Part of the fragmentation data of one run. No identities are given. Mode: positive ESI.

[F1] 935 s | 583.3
mz:395.4 | h:3 / mz:415.3 | h:9 / mz:423.2 | h:3 / mz:505.5 | h:2 / mz:522.4 | h:2 / mz:523.5 | h:11 / mz:547.5 | h:3 / mz:564.5 | h:3 / mz:565.7 | h:28 / mz:566.5 | h:100

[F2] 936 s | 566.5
mz:227.1 | h:1 / mz:340.2 | h:5 / mz:408.4 | h:3 / mz:425.5 | h:12 / mz:453.4 | h:100 / mz:463.4 | h:5 / mz:481.6 | h:7 / mz:521.5 | h:19 / mz:538.5 | h:65 / mz:548.6 | h:6

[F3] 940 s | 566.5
mz:295.2 | h:2 / mz:340.4 | h:7 / mz:408.5 | h:3 / mz:425.5 | h:7 / mz:453.3 | h:100 / mz:463.4 | h:4 / mz:481.5 | h:5 / mz:521.5 | h:17 / mz:538.6 | h:54 / mz:548.5 | h:7

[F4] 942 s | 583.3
mz:395.4 | h:4 / mz:415.4 | h:19 / mz:465.5 | h:3 / mz:505.4 | h:4 / mz:522.3 | h:4 / mz:523.5 | h:16 / mz:547.4 | h:4 / mz:564.9 | h:10 / mz:565.7 | h:49 / mz:566.5 | h:100

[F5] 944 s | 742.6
mz:349.2 | h:2 / mz:449.3 | h:12 / mz:461.3 | h:3 / mz:487.4 | h:1 / mz:621.6 | h:2 / mz:639.5 | h:9 / mz:657.6 | h:64 / mz:675.5 | h:100 / mz:689.4 | h:4 / mz:707.5 | h:3

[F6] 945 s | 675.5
mz:265.3 | h:8 / mz:405.2 | h:5 / mz:431.4 | h:4 / mz:449.4 | h:9 / mz:461.3 | h:7 / mz:515.5 | h:9 / mz:603.5 | h:3 / mz:621.6 | h:13 / mz:639.6 | h:28 / mz:657.5 | h:100

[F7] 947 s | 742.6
mz:407.4 | h:2 / mz:449.3 | h:14 / mz:461.4 | h:4 / mz:621.6 | h:2 / mz:639.5 | h:11 / mz:657.5 | h:70 / mz:675.5 | h:100 / mz:689.0 | h:1 / mz:689.7 | h:2 / mz:707.5 | h:3

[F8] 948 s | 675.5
mz:265.2 | h:4 / mz:349.4 | h:2 / mz:405.4 | h:4 / mz:449.4 | h:10 / mz:461.4 | h:7 / mz:515.4 | h:9 / mz:603.6 | h:4 / mz:621.6 | h:11 / mz:639.5 | h:32 / mz:657.5 | h:100

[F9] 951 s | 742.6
mz:349.3 | h:1 / mz:407.4 | h:2 / mz:449.3 | h:11 / mz:461.4 | h:4 / mz:621.6 | h:2 / mz:639.6 | h:9 / mz:657.5 | h:72 / mz:675.5 | h:100 / mz:689.5 | h:4 / mz:707.6 | h:3

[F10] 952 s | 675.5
mz:265.2 | h:4 / mz:405.3 | h:5 / mz:449.4 | h:11 / mz:461.4 | h:6 / mz:515.5 | h:7 / mz:531.5 | h:2 / mz:603.6 | h:3 / mz:621.6 | h:12 / mz:639.5 | h:31 / mz:657.5 | h:100

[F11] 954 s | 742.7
mz:349.3 | h:2 / mz:407.4 | h:2 / mz:449.4 | h:13 / mz:461.4 | h:5 / mz:621.5 | h:2 / mz:639.5 | h:10 / mz:657.6 | h:71 / mz:675.5 | h:100 / mz:689.5 | h:4 / mz:707.5 | h:3

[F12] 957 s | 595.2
mz:291.2 | h:6 / mz:407.4 | h:11 / mz:413.2 | h:9 / mz:509.5 | h:7 / mz:517.5 | h:11 / mz:534.5 | h:23 / mz:535.4 | h:55 / mz:559.4 | h:14 / mz:576.6 | h:44 / mz:577.5 | h:100

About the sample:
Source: Celastrus orbiculatus
Mass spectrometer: Thermo LTQ
Data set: 20200424 Celastrace orbiculatus CBNU
Keywords: Dihydroagarofuran
